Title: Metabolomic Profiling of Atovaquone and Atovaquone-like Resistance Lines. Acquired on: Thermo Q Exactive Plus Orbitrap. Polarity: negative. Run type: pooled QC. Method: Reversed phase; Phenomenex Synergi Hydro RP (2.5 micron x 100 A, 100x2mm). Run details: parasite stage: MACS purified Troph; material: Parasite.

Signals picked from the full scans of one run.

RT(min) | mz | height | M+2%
15.18 | 214.109 | 1.4e5 | -
15.18 | 590.926 | 1.2e5 | -
15.18 | 138.092 | 1.1e5 | -
15.18 | 517.178 | 9.9e4 | -
15.19 | 184.098 | 5.3e5 | -
15.19 | 528.236 | 1.3e5 | -
15.20 | 160.935 | 1.6e5 | -
15.20 | 618.921 | 1.0e5 | -
15.21 | 282.148 | 1.8e5 | 32
15.21 | 287.198 | 1.7e5 | -
15.22 | 252.091 | 1.2e5 | -
15.23 | 407.204 | 1.1e5 | -
15.24 | 205.105 | 1.4e5 | -
15.25 | 617.585 | 2.4e5 | -
15.25 | 230.140 | 2.2e5 | -
15.25 | 302.161 | 1.1e5 | -
15.26 | 388.271 | 4.2e5 | -
15.26 | 515.406 | 1.3e5 | -
15.27 | 332.208 | 2.2e5 | -
15.27 | 374.255 | 2.0e5 | -
15.27 | 415.354 | 1.8e5 | -
15.27 | 707.199 | 1.0e5 | -
15.28 | 199.098 | 5.7e5 | -
15.28 | 246.171 | 5.1e5 | -
15.28 | 187.061 | 4.1e5 | -
15.28 | 181.087 | 1.7e5 | -
15.28 | 241.085 | 1.0e5 | -
15.29 | 411.396 | 2.0e5 | -
15.29 | 203.093 | 1.7e5 | -
15.29 | 225.113 | 1.4e5 | -
15.29 | 175.036 | 1.3e5 | -
15.29 | 297.218 | 1.2e5 | -
15.30 | 723.193 | 1.5e5 | -
15.30 | 258.171 | 1.4e5 | -
15.30 | 191.092 | 1.2e5 | -
15.30 | 244.192 | 1.1e5 | -
15.31 | 200.129 | 7.2e5 | -
15.31 | 316.213 | 2.9e5 | -
15.31 | 349.106 | 1.7e5 | 36
15.31 | 158.090 | 9.4e4 | -
15.32 | 373.151 | 3.9e5 | -
15.32 | 296.187 | 2.6e5 | -
15.32 | 212.093 | 1.3e5 | -
15.32 | 215.176 | 1.1e5 | -
15.33 | 254.067 | 7.1e5 | -
15.33 | 313.129 | 3.1e5 | -
15.33 | 276.199 | 2.2e5 | -
15.33 | 240.124 | 1.8e5 | -
15.33 | 314.234 | 1.8e5 | -
15.33 | 258.135 | 1.7e5 | -
15.33 | 215.056 | 1.4e5 | -
15.33 | 210.150 | 1.3e5 | -
15.34 | 300.254 | 5.8e5 | -
15.34 | 158.119 | 3.6e5 | -
15.34 | 230.176 | 3.4e5 | -
15.34 | 113.097 | 3.3e5 | -
15.34 | 290.197 | 2.9e5 | -
15.34 | 289.166 | 2.3e5 | -
15.34 | 228.124 | 2.3e5 | -
15.34 | 266.213 | 2.2e5 | -
15.34 | 222.150 | 1.9e5 | -
15.34 | 111.082 | 1.7e5 | -
15.34 | 200.166 | 1.6e5 | -
15.34 | 125.097 | 1.5e5 | -
15.34 | 260.150 | 1.5e5 | -
15.34 | 211.098 | 1.3e5 | -
15.34 | 650.621 | 1.2e5 | -
15.34 | 173.129 | 1.2e5 | -
15.34 | 149.061 | 1.2e5 | -
15.34 | 221.139 | 1.2e5 | -
15.34 | 156.075 | 1.1e5 | -
15.34 | 227.129 | 1.1e5 | -
15.34 | 201.113 | 1.1e5 | -
15.34 | 457.245 | 1.1e5 | -
15.34 | 284.223 | 1.0e5 | -
15.34 | 273.182 | 1.0e5 | -
15.34 | 300.218 | 9.9e4 | -
15.35 | 212.166 | 2.2e5 | -
15.35 | 289.093 | 1.6e5 | -
15.35 | 397.307 | 1.6e5 | -
15.35 | 212.129 | 1.3e5 | -
15.35 | 117.056 | 1.1e5 | -
15.35 | 117.019 | 9.2e4 | -
15.37 | 173.118 | 1.2e5 | -
15.37 | 288.218 | 1.2e5 | -
15.37 | 299.234 | 1.1e5 | -
15.39 | 259.166 | 1.7e5 | -
15.42 | 298.239 | 1.6e5 | -
15.42 | 154.087 | 1.2e5 | -
15.42 | 199.061 | 1.1e5 | -
15.42 | 227.093 | 3.2e5 | -
15.42 | 228.197 | 2.9e5 | -
15.42 | 224.129 | 2.9e5 | -
15.42 | 348.257 | 2.4e5 | 22
15.42 | 182.010 | 1.3e5 | -
15.42 | 195.027 | 1.2e5 | -
15.42 | 205.050 | 1.1e5 | -
15.43 | 391.267 | 1.8e5 | -
15.43 | 271.166 | 1.6e5 | -
15.45 | 187.007 | 7.2e5 | -
15.45 | 214.145 | 4.2e5 | -
15.45 | 392.264 | 4.0e5 | -
15.45 | 179.035 | 3.2e5 | -
15.45 | 270.208 | 2.9e5 | -
15.45 | 577.771 | 2.2e5 | -
15.45 | 203.110 | 2.0e5 | -
15.45 | 549.952 | 1.6e5 | -
15.45 | 203.129 | 1.5e5 | -
15.45 | 231.124 | 1.3e5 | -
15.45 | 194.030 | 1.1e5 | -
15.45 | 151.020 | 1.0e5 | -
15.45 | 250.181 | 9.3e4 | -
15.46 | 244.999 | 4.7e5 | -
15.46 | 191.073 | 3.3e5 | -
15.46 | 113.061 | 1.9e5 | -
15.46 | 276.182 | 1.4e5 | -
15.46 | 161.043 | 1.3e5 | -
15.46 | 223.020 | 1.2e5 | -
15.46 | 215.093 | 1.2e5 | -
15.46 | 119.032 | 1.2e5 | -
15.48 | 254.140 | 1.7e5 | -
15.49 | 163.039 | 2.1e5 | -
15.50 | 141.092 | 7.2e5 | -
15.50 | 169.048 | 4.1e5 | -
15.50 | 260.187 | 3.8e5 | -
15.50 | 401.339 | 2.3e5 | -
15.50 | 142.020 | 1.7e5 | -
15.50 | 318.246 | 1.2e5 | -
15.50 | 265.127 | 1.2e5 | -
15.50 | 270.171 | 1.1e5 | -
15.50 | 245.034 | 1.0e5 | -
15.53 | 410.149 | 1.1e5 | -
15.55 | 457.245 | 5.9e5 | -
15.55 | 385.187 | 5.3e5 | -
15.55 | 397.168 | 5.1e5 | 7
15.55 | 371.060 | 4.5e5 | 4
15.55 | 602.266 | 3.8e5 | -
15.55 | 360.130 | 3.1e5 | -
15.55 | 584.381 | 2.6e5 | 6
15.55 | 595.276 | 2.3e5 | 8
15.55 | 509.746 | 2.1e5 | -
15.55 | 474.673 | 1.8e5 | -
15.55 | 512.323 | 1.8e5 | -
15.55 | 540.281 | 1.7e5 | -
15.55 | 411.145 | 1.4e5 | -
15.55 | 329.172 | 1.4e5 | -
15.55 | 395.111 | 1.3e5 | -
15.55 | 396.171 | 1.2e5 | -
15.55 | 367.138 | 1.2e5 | -
15.55 | 826.113 | 1.1e5 | -
15.56 | 484.256 | 2.6e5 | 4
15.56 | 439.159 | 2.4e5 | -
15.56 | 401.182 | 2.3e5 | -
15.56 | 443.229 | 2.0e5 | -
15.56 | 323.131 | 1.3e5 | 32
15.56 | 471.224 | 1.3e5 | -
15.56 | 272.151 | 1.3e5 | -
15.56 | 387.166 | 9.3e4 | -
15.59 | 455.229 | 1.5e5 | -
15.63 | 285.255 | 1.3e5 | -
15.64 | 385.308 | 2.2e5 | -
15.64 | 469.278 | 1.4e5 | -
15.66 | 272.187 | 1.2e5 | -
15.67 | 761.358 | 1.5e5 | -
15.68 | 399.323 | 6.4e5 | -
15.68 | 339.302 | 1.2e5 | -
15.69 | 375.279 | 1.4e5 | 34
15.70 | 514.229 | 9.5e4 | -
15.72 | 355.261 | 5.5e5 | 2
15.72 | 300.218 | 9.9e4 | -
15.75 | 455.350 | 9.5e4 | -
15.76 | 532.187 | 5.6e5 | -
15.76 | 499.412 | 5.2e5 | 5
15.76 | 415.282 | 2.0e5 | -
15.76 | 515.407 | 1.1e5 | -
15.77 | 390.287 | 1.1e5 | -
15.77 | 402.286 | 1.0e5 | 12
15.78 | 374.255 | 2.2e5 | -
15.78 | 766.109 | 9.3e4 | -
15.81 | 327.198 | 5.4e5 | -
15.81 | 259.136 | 3.1e5 | -
15.81 | 317.092 | 2.0e5 | -
15.81 | 326.202 | 1.3e5 | -
15.81 | 323.109 | 9.9e4 | -
15.81 | 445.365 | 9.5e4 | -
15.82 | 404.266 | 1.3e5 | -
15.85 | 265.127 | 3.2e5 | -
15.85 | 264.131 | 1.6e5 | -
15.85 | 389.303 | 1.3e5 | -
15.85 | 420.297 | 1.1e5 | -
15.85 | 301.213 | 1.1e5 | -
15.89 | 299.234 | 1.8e5 | -
15.91 | 517.422 | 7.2e5 | 5
15.91 | 256.228 | 2.6e5 | -
15.97 | 339.145 | 1.7e5 | -
15.98 | 446.349 | 1.1e5 | -
16.01 | 417.334 | 1.1e5 | -
16.01 | 486.691 | 1.0e5 | -
16.02 | 392.264 | 1.3e5 | -
16.03 | 393.290 | 3.1e5 | 32
16.03 | 406.281 | 2.6e5 | -
16.03 | 808.120 | 1.8e5 | 7
16.03 | 531.402 | 1.2e5 | -
16.04 | 258.171 | 1.3e5 | -
16.07 | 359.125 | 4.0e5 | -
16.07 | 285.255 | 3.2e5 | -
16.07 | 401.339 | 2.6e5 | -
16.08 | 345.276 | 3.5e5 | -
16.08 | 274.203 | 1.7e5 | -
16.10 | 656.303 | 1.2e5 | -
16.11 | 268.228 | 4.2e5 | -
16.12 | 387.287 | 1.5e5 | -
16.14 | 287.198 | 3.0e5 | -
16.14 | 270.244 | 1.5e5 | -
16.14 | 545.221 | 9.1e4 | -
16.16 | 355.140 | 1.9e5 | -
16.20 | 259.166 | 3.0e5 | -
16.20 | 763.364 | 2.2e5 | 10
16.21 | 290.197 | 1.0e5 | -
16.22 | 339.145 | 1.6e5 | -
16.23 | 570.449 | 1.6e5 | -
16.23 | 472.303 | 1.6e5 | -
16.23 | 427.282 | 9.9e4 | -
16.24 | 440.314 | 1.3e5 | -
16.26 | 294.133 | 6.0e5 | -
16.26 | 425.266 | 5.1e5 | 2
16.26 | 317.158 | 4.1e5 | 24
16.26 | 372.240 | 2.5e5 | -
16.26 | 441.298 | 1.9e5 | -
16.26 | 429.297 | 1.5e5 | -
16.26 | 447.248 | 1.1e5 | -
16.26 | 371.256 | 9.4e4 | -
16.27 | 254.140 | 1.8e5 | -
16.33 | 914.389 | 9.5e4 | 13
16.34 | 326.197 | 4.0e5 | -
16.34 | 302.197 | 2.1e5 | -
16.38 | 636.199 | 9.2e4 | -
16.42 | 278.176 | 1.4e5 | -
16.43 | 324.255 | 2.3e5 | -
16.45 | 310.239 | 6.0e5 | 2
16.47 | 260.187 | 1.4e5 | -
16.48 | 355.140 | 2.2e5 | -
16.50 | 392.264 | 1.6e5 | -
16.55 | 460.365 | 1.1e5 | -
16.55 | 339.145 | 1.1e5 | -
16.56 | 445.365 | 1.4e5 | -
16.57 | 405.283 | 5.7e5 | 41
16.57 | 601.516 | 4.2e5 | 8
16.57 | 382.258 | 3.2e5 | -
16.57 | 268.192 | 1.2e5 | -
16.57 | 250.181 | 1.1e5 | -
16.58 | 503.387 | 2.2e5 | 6
16.60 | 544.433 | 1.8e5 | 7
16.60 | 373.307 | 1.6e5 | -
16.61 | 284.187 | 3.8e5 | -
16.62 | 303.192 | 1.9e5 | -
16.66 | 258.135 | 3.7e5 | -
16.67 | 274.166 | 6.2e5 | -
16.67 | 316.213 | 3.7e5 | -
16.67 | 387.287 | 1.7e5 | -
16.67 | 515.406 | 1.0e5 | -
16.68 | 429.370 | 4.8e5 | -
16.68 | 264.137 | 3.5e5 | 29
16.68 | 388.271 | 3.3e5 | -
16.68 | 342.229 | 1.1e5 | -
16.69 | 252.197 | 1.3e5 | -
16.69 | 397.307 | 1.3e5 | -
16.70 | 499.412 | 4.4e5 | 5
16.72 | 457.329 | 1.4e5 | -
16.75 | 443.349 | 1.1e5 | -
16.76 | 513.391 | 1.0e5 | -
16.78 | 352.247 | 2.4e5 | -
16.78 | 390.248 | 1.4e5 | -
16.79 | 376.269 | 1.7e5 | -
16.79 | 299.006 | 1.7e5 | -
16.79 | 355.260 | 1.1e5 | -
16.80 | 332.262 | 4.2e5 | 10
16.80 | 330.265 | 9.3e4 | -
16.82 | 264.197 | 5.8e5 | -
16.82 | 299.271 | 2.9e5 | -
16.83 | 258.171 | 2.0e5 | -
16.83 | 483.417 | 1.1e5 | -
16.84 | 300.219 | 9.6e4 | -
16.88 | 270.208 | 2.2e5 | -
16.89 | 313.120 | 9.5e4 | -
16.90 | 425.302 | 2.8e5 | -
16.90 | 420.287 | 1.2e5 | -
16.91 | 441.297 | 6.0e5 | 3
16.92 | 376.136 | 1.2e5 | -
16.93 | 425.266 | 7.3e5 | 3
16.94 | 371.255 | 2.7e5 | -
16.94 | 447.248 | 1.9e5 | -
16.94 | 372.239 | 1.2e5 | -
16.95 | 317.157 | 4.1e5 | 26
16.95 | 588.168 | 1.0e5 | -
16.95 | 767.396 | 1.0e5 | -
16.95 | 370.119 | 1.0e5 | -
16.96 | 435.052 | 1.3e5 | -
16.97 | 552.438 | 6.5e5 | 6
16.99 | 260.150 | 1.9e5 | -
16.99 | 427.354 | 9.6e4 | -
17.00 | 402.297 | 1.1e5 | -
17.01 | 339.302 | 3.5e5 | -
17.01 | 385.307 | 3.0e5 | -
17.03 | 422.303 | 5.0e5 | 3
17.03 | 359.255 | 4.7e5 | 2
17.03 | 375.278 | 3.9e5 | -
17.03 | 252.161 | 1.9e5 | -
17.03 | 377.276 | 1.2e5 | -
17.03 | 289.213 | 1.1e5 | -
17.03 | 339.145 | 1.0e5 | -
17.03 | 275.186 | 9.2e4 | -
17.04 | 301.213 | 1.1e5 | -
17.06 | 369.276 | 1.7e5 | -
17.07 | 296.187 | 5.0e5 | -
17.07 | 419.339 | 1.7e5 | -
17.07 | 255.171 | 1.5e5 | -
17.07 | 368.292 | 1.2e5 | -
17.09 | 261.134 | 9.8e4 | -
17.11 | 488.163 | 1.2e5 | 39
17.11 | 485.200 | 9.5e4 | 33
17.12 | 530.173 | 3.9e5 | 34
17.12 | 338.022 | 1.2e5 | 32
17.12 | 629.315 | 1.1e5 | 35
17.13 | 357.029 | 4.9e5 | 38
17.13 | 555.053 | 1.8e5 | 8
17.13 | 573.042 | 1.0e5 | 66
17.14 | 279.018 | 3.3e5 | -
17.14 | 343.260 | 1.9e5 | -
17.14 | 314.197 | 1.4e5 | -
17.20 | 379.297 | 1.3e5 | -
17.21 | 428.313 | 3.6e5 | -
17.21 | 332.262 | 3.5e5 | 10
17.21 | 352.247 | 2.1e5 | -
17.21 | 356.208 | 1.8e5 | -
17.21 | 429.370 | 1.7e5 | -
17.21 | 266.213 | 1.6e5 | -
17.21 | 260.187 | 1.3e5 | -
17.21 | 376.269 | 1.2e5 | -
17.21 | 377.294 | 1.1e5 | 25
17.21 | 338.270 | 1.1e5 | -
17.21 | 411.323 | 1.0e5 | -
17.21 | 284.259 | 9.3e4 | -
17.22 | 302.234 | 9.9e4 | -
17.25 | 284.187 | 3.9e5 | -
17.26 | 277.192 | 9.6e4 | -
17.29 | 282.244 | 1.8e5 | -
17.29 | 299.198 | 1.0e5 | -
17.30 | 278.116 | 1.6e5 | 31
17.32 | 390.151 | 1.9e5 | -
17.33 | 437.322 | 3.6e5 | -
17.33 | 567.458 | 2.3e5 | -
17.33 | 294.133 | 2.2e5 | -
17.33 | 384.134 | 2.2e5 | -
17.33 | 466.329 | 1.5e5 | -
17.33 | 557.282 | 1.4e5 | -
17.33 | 523.339 | 1.2e5 | -
17.33 | 408.237 | 1.1e5 | -
17.34 | 480.308 | 2.2e5 | -
17.34 | 452.314 | 1.1e5 | -
17.35 | 509.323 | 9.9e4 | -
17.35 | 442.282 | 9.6e4 | -
17.35 | 346.104 | 9.1e4 | -
17.36 | 724.414 | 5.6e5 | 7
17.36 | 549.388 | 3.0e5 | -
17.36 | 439.282 | 2.8e5 | -
17.36 | 525.355 | 2.7e5 | -
17.36 | 413.265 | 2.5e5 | -
17.36 | 287.166 | 2.0e5 | 60
17.36 | 469.328 | 1.9e5 | 20
17.36 | 483.307 | 1.4e5 | -
17.36 | 551.265 | 1.2e5 | -
17.36 | 467.313 | 1.2e5 | -
17.36 | 402.250 | 9.8e4 | -
17.36 | 464.263 | 9.3e4 | -
17.37 | 386.255 | 5.3e5 | -
17.37 | 471.344 | 4.3e5 | -
17.37 | 322.133 | 4.2e5 | -
17.37 | 457.328 | 3.1e5 | -
17.37 | 324.122 | 2.3e5 | -
17.37 | 262.121 | 2.2e5 | 34
17.37 | 292.154 | 1.9e5 | -
17.37 | 284.104 | 1.7e5 | -
17.37 | 450.298 | 1.2e5 | -
17.37 | 332.176 | 1.1e5 | -
17.37 | 311.123 | 1.0e5 | -
17.37 | 372.240 | 1.0e5 | -
17.37 | 366.140 | 9.8e4 | -
17.37 | 702.419 | 9.2e4 | -
17.38 | 522.355 | 1.9e5 | -
17.39 | 494.324 | 1.6e5 | -
17.40 | 423.287 | 6.9e5 | 4
17.40 | 471.308 | 5.0e5 | 5
17.40 | 439.318 | 4.7e5 | -
17.40 | 437.303 | 2.3e5 | -
17.40 | 434.303 | 1.9e5 | -
17.40 | 540.365 | 1.3e5 | -
17.40 | 470.324 | 1.3e5 | -
17.40 | 273.190 | 9.9e4 | -
17.40 | 580.434 | 9.3e4 | -
